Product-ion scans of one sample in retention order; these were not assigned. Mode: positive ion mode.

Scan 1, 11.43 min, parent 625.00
279.0944,68
327.1421,245
344.3319,69
369.2981,134
413.3246,379
414.3279,70
439.2671,999
440.2708,215
457.3505,431
458.3542,108
501.3765,252
525.3496,87
545.4028,154
589.4297,113

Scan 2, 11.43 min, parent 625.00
279.0944,69
327.1414,219
344.3313,60
369.2975,108
413.3239,312
414.3271,69
439.2668,999
440.2706,231
457.3501,388
458.3535,90
501.3761,241
525.3505,101
545.4026,147
589.4294,101

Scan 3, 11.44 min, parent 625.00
279.0944,53
327.1420,186
344.3318,48
369.2984,81
413.3245,269
414.3276,54
439.2671,999
440.2708,232
457.3506,331
458.3546,76
501.3759,211
525.3502,84
545.4027,132
589.4290,86

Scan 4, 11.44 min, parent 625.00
279.0952,46
327.1420,158
369.2986,62
413.3247,228
439.2672,999
440.2708,223
457.3503,290
458.3545,68
501.3756,198
525.3500,95
525.8530,47
545.4028,115
547.3649,47
589.4295,77

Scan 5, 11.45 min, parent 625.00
201.0470,48
327.1414,141
369.2981,51
413.3243,204
425.2877,79
439.2672,999
440.2705,217
457.3503,263
458.3546,62
501.3753,184
525.3505,101
526.3443,48
545.4023,103
589.4288,64

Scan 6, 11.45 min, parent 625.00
327.1418,134
411.3625,60
413.3244,192
425.2880,158
439.2671,999
440.2705,222
457.3502,255
458.3544,56
501.3753,183
525.3500,115
525.8516,58
526.3455,56
545.4038,102
589.4290,61

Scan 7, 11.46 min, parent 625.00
201.0471,61
327.1422,128
411.3623,75
413.3242,197
425.2879,336
426.2919,69
439.2671,999
440.2706,219
457.3503,258
501.3753,199
525.3502,144
525.8516,74
526.3454,65
545.4031,102

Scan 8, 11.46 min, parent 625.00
201.0469,75
327.1420,131
411.3624,97
413.3246,228
425.2882,729
426.2914,165
439.2674,999
440.2711,225
457.3503,315
501.3749,242
525.3499,196
525.8520,107
526.3453,78
545.4036,120

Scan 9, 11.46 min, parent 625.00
279.0953,69
327.1417,75
411.3634,78
413.3252,185
425.2882,999
426.2917,221
439.2676,631
440.2712,141
457.3504,258
501.3748,190
525.3508,215
525.8530,126
526.3479,71
545.4033,100

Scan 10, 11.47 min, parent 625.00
201.0468,52
279.0952,52
296.2386,50
413.3244,130
425.2880,999
426.2914,221
439.2675,258
440.2704,53
457.3509,168
482.3143,56
501.3751,132
525.3502,177
525.8515,90
545.4034,58

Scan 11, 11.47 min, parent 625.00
201.0474,52
279.0946,52
296.2380,41
413.3243,100
425.2877,999
426.2912,229
439.2676,102
457.3500,119
482.3144,44
501.3742,85
525.3502,158
525.8525,85
545.4026,44

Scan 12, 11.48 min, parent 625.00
201.0472,45
279.0944,47
296.2383,41
413.3250,86
425.2881,999
426.2916,225
439.2693,41
457.3506,92
501.3738,82
525.3499,160
525.8517,81

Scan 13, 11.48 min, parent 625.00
201.0464,46
279.0949,45
296.2383,40
413.3244,85
425.2880,999
426.2917,224
429.2613,49
457.3500,92
501.3721,84
525.3499,172
525.8519,97

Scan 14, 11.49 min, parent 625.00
201.0469,47
276.1756,50
279.0948,46
296.2375,48
344.3319,48
369.2976,66
413.3241,91
425.2878,999
426.2912,218
429.2625,60
457.3496,106
501.3686,98
525.3500,223
525.8517,118

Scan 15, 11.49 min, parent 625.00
201.0473,75
276.1761,77
279.0949,82
296.2382,60
344.3321,72
369.2976,150
413.3246,126
425.2878,999
426.2912,220
429.2632,91
457.3493,142
501.3674,172
525.3499,297
525.8527,166

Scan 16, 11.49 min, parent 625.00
201.0465,116
276.1757,130
279.0943,103
344.3321,124
369.2981,346
413.3244,218
425.2878,999
426.2917,209
429.2618,110
457.3495,236
501.3671,295
525.3506,473
525.8522,249
589.4293,105

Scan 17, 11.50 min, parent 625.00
133.0872,197
276.1751,214
279.0940,175
344.3314,216
369.2978,867
413.3233,503
425.2877,999
426.2911,203
457.3484,460
501.3654,550
525.3500,831
525.8516,451
545.4024,207
589.4295,262

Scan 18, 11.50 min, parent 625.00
133.0865,202
201.0473,153
276.1752,165
344.3318,197
369.2985,999
370.3024,193
413.3246,592
425.2888,447
457.3488,476
501.3683,547
525.3510,709
525.8520,378
545.4032,248
589.4289,386

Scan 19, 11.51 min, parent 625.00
133.0865,181
344.3320,153
369.2982,999
370.3021,194
413.3244,699
414.3283,150
425.2887,183
457.3494,569
501.3709,523
525.3506,548
525.8525,284
545.4029,364
589.4294,530
590.4340,150

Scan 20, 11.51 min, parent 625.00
133.0863,195
369.2987,999
370.3021,184
413.3250,954
414.3282,206
457.3503,730
458.3539,168
501.3740,625
502.3783,154
525.3512,498
525.8524,257
545.4036,504
589.4302,724
590.4335,221

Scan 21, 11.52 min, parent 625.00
133.0865,194
369.2981,781
413.3245,999
414.3281,230
457.3501,838
458.3535,198
501.3754,693
502.3782,167
525.3501,351
525.8514,180
545.4035,629
546.4067,171
589.4297,825
590.4331,244

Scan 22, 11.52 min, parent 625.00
133.0865,156
369.2985,528
413.3244,999
414.3279,224
457.3503,900
458.3538,226
501.3760,750
502.3800,193
525.3508,270
525.8524,142
545.4030,702
546.4061,198
589.4294,853
590.4328,254

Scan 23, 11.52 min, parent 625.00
133.0864,142
369.2978,365
413.3239,955
414.3276,215
457.3501,999
458.3532,240
501.3762,839
502.3794,215
525.3503,207
525.8521,108
545.4027,773
546.4061,217
589.4288,844
590.4324,262

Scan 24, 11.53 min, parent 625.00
133.0865,123
369.2981,225
413.3241,840
414.3278,189
457.3501,999
458.3539,238
501.3762,853
502.3799,221
525.3505,154
525.8524,84
545.4029,778
546.4062,218
589.4290,788
590.4326,242

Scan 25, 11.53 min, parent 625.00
133.0863,104
369.2982,128
413.3245,727
414.3277,164
457.3506,999
458.3541,242
501.3769,897
502.3806,235
525.3511,139
525.8514,64
545.4032,772
546.4064,221
589.4293,690
590.4331,216

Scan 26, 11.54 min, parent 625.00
133.0868,87
369.2983,82
413.3244,640
414.3278,142
457.3507,999
458.3541,235
501.3768,920
502.3806,236
525.3503,119
525.8528,64
545.4031,783
546.4067,219
589.4294,615
590.4327,190

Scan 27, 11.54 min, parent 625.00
133.0867,82
369.2975,55
413.3243,531
414.3277,120
457.3504,999
458.3542,240
501.3768,959
502.3807,249
525.3506,122
525.8521,61
545.4028,754
546.4063,205
589.4294,544
590.4327,162

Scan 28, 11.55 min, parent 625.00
133.0865,78
413.3240,459
414.3279,106
457.3501,999
458.3534,240
501.3764,983
502.3801,265
525.3505,142
525.8515,73
545.4026,743
546.4058,207
561.3756,49
589.4288,466
590.4324,142

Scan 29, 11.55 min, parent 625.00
133.0866,68
201.0471,56
413.3244,389
414.3285,83
457.3504,960
458.3539,236
501.3767,999
502.3804,254
525.3506,176
525.8522,87
545.4032,705
546.4063,197
589.4293,396
590.4326,118

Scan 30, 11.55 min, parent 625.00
201.0468,85
270.2795,72
279.0949,89
413.3246,361
457.3505,955
458.3535,233
501.3767,999
502.3803,263
525.3508,238
525.8523,127
545.4031,668
546.4059,184
589.4297,338
590.4326,100

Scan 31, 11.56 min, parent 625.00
120.0811,129
201.0469,114
270.2797,147
279.0950,116
413.3245,360
457.3504,921
458.3544,224
501.3766,999
502.3805,236
525.3503,350
525.8522,193
545.4029,631
546.4061,165
589.4293,286

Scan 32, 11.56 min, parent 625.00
120.0813,310
201.0478,203
270.2798,273
279.0945,225
284.2956,183
413.3249,396
457.3506,999
458.3543,220
501.3767,991
502.3812,235
525.3500,555
525.8521,279
545.4029,620
589.4292,252

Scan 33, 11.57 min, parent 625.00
120.0813,639
166.0871,368
201.0475,351
270.2804,400
279.0943,340
284.2957,324
413.3250,487
443.3355,247
448.2809,319
457.3501,999
501.3767,918
525.3510,898
525.8519,437
545.4023,538

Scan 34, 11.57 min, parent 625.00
120.0812,859
166.0861,438
201.0469,483
270.2796,446
279.0948,487
284.2954,382
413.3239,456
443.3338,310
448.2816,447
457.3492,856
501.3772,675
525.3500,999
525.8503,450
545.4033,428

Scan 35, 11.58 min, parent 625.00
120.0809,893
166.0867,451
201.0463,560
270.2802,294
279.0944,529
282.2220,430
284.2952,317
413.3246,478
443.3342,345
448.2814,449
457.3490,717
501.3754,503
525.3494,999
525.8525,461

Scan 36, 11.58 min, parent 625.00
100.0763,330
120.0812,900
134.0968,361
166.0868,523
201.0467,522
279.0947,586
282.2223,980
413.3238,507
443.3355,466
448.2803,421
457.3481,703
501.3763,462
525.3506,999
525.8534,465

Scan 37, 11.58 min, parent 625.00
120.0809,297
134.0964,365
166.0867,184
201.0475,256
279.0938,261
282.2220,999
283.2254,197
413.3241,228
443.3360,261
457.3470,341
501.3781,191
525.3505,432
525.8524,183
545.2751,221

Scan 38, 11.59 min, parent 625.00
120.0808,81
134.0968,347
201.0468,131
279.0938,137
282.2223,999
283.2257,197
413.3247,110
443.3353,135
448.2815,97
457.3480,135
493.3281,92
525.3508,144
545.2735,216
580.4307,87

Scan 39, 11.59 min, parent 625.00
134.0966,352
201.0468,77
210.1269,44
211.1359,70
279.0950,78
282.2223,999
283.2262,226
413.3233,49
443.3345,80
457.3459,69
493.3262,65
525.3499,51
545.2739,190
580.4290,53

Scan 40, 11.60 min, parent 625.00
134.0964,340
201.0469,45
211.1358,68
282.2221,999
283.2256,212
443.3343,53
545.2737,141

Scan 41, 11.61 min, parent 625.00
134.0964,361
210.1277,41
211.1355,74
282.2219,999
283.2252,227
545.2733,82

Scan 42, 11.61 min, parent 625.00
134.0966,361
210.1280,40
211.1353,71
282.2222,999
283.2255,231
545.2739,71

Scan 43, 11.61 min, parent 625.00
134.0966,357
211.1353,74
282.2220,999
283.2253,233
545.2736,69

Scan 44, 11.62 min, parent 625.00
134.0967,351
210.1284,40
211.1357,73
282.2224,999
283.2255,227
545.2739,72

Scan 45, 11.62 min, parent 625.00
134.0967,340
211.1356,68
282.2220,999
283.2253,218
545.2742,86

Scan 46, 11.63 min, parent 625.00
134.0968,325
201.0469,40
211.1355,62
228.2330,45
282.2221,999
283.2256,217
284.2955,48
545.2733,103

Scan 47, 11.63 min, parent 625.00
134.0967,312
201.0469,57
211.1355,66
228.2323,89
279.0940,54
282.2223,999
283.2256,211
284.2963,70
344.3311,43
443.3356,66
545.2740,142

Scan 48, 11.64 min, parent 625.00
134.0968,305
201.0470,113
228.2327,217
279.0946,116
282.2223,999
283.2257,200
284.2954,111
290.1919,67
296.2387,68
344.3311,87
443.3357,110
457.3470,70
540.5358,66
545.2730,155

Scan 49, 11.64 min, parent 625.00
100.0757,155
134.0962,301
201.0465,248
228.2327,453
279.0948,251
282.2220,999
283.2258,194
284.2945,189
290.1917,176
320.2956,155
344.3315,193
443.3348,208
457.3501,178
545.2737,170

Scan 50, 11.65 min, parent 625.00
100.0760,396
201.0469,629
228.2326,813
279.0941,718
282.2221,999
284.2950,336
290.1906,494
296.2377,329
344.3316,475
413.3252,319
443.3362,463
457.3499,388
471.3445,407
620.4124,353

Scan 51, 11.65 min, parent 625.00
100.0758,481
201.0466,999
228.2325,767
279.0939,945
282.2217,670
290.1900,793
296.2375,531
320.2964,532
344.3316,628
413.3224,419
443.3351,598
457.3495,483
471.3443,568
620.4122,431

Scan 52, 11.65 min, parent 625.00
100.0760,551
201.0466,998
228.2327,510
279.0935,999
282.2224,497
290.1909,950
296.2382,645
320.2957,453
344.3318,710
443.3352,578
457.3492,580
471.3460,614
598.3963,466
620.4107,500

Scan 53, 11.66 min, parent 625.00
100.0763,579
201.0471,958
279.0942,944
290.1911,999
294.2220,429
296.2376,613
320.2960,574
344.3300,650
413.3264,451
443.3357,625
457.3502,597
471.3449,751
598.3970,476
620.4105,486

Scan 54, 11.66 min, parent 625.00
100.0761,581
201.0464,935
279.0936,999
290.1910,934
296.2384,706
320.2941,507
344.3308,582
356.3312,465
443.3354,629
457.3511,566
471.3450,566
564.6097,471
598.3961,518
620.4105,516

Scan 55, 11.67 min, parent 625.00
100.0762,527
201.0468,938
279.0938,999
290.1912,880
296.2376,606
310.2528,414
320.2956,460
344.3326,510
356.3322,413
443.3365,480
471.3445,419
564.6113,416
598.3951,494
620.4116,434

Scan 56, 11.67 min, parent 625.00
100.0760,563
201.0470,999
279.0939,966
290.1900,764
296.2382,745
310.2534,480
320.2948,527
344.3313,587
356.3317,486
443.3344,478
457.3494,544
564.6088,464
598.3983,608
620.4086,464

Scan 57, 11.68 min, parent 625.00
100.0761,463
201.0468,994
279.0945,999
290.1916,655
296.2379,715
320.2947,450
344.3314,651
356.3315,406
413.3238,385
427.2104,400
443.3342,505
457.3491,476
564.6100,491
598.3998,579

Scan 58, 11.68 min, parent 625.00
100.0764,568
201.0468,949
279.0944,999
290.1907,527
296.2377,758
310.2536,389
320.2945,465
344.3311,637
427.2114,427
443.3353,497
457.3494,432
564.6085,464
598.3981,569
598.9003,386

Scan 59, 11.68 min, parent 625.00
100.0760,617
124.0869,465
201.0470,999
279.0943,997
290.1912,531
296.2373,704
310.2537,522
320.2959,566
344.3313,775
427.2101,625
443.3344,538
457.3504,545
598.3968,676
598.8995,468

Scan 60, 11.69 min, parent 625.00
100.0759,622
124.0873,397
201.0466,999
279.0938,981
290.1913,469
296.2378,766
310.2538,454
320.2957,536
344.3310,764
427.2108,519
443.3338,511
457.3503,595
509.3459,413
598.3964,641

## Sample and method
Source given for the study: cover crops
Material: root exudate
Setting: hydroponic
Method: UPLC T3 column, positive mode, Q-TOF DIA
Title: CoverCrop RootExudates LCMS/MS DIA
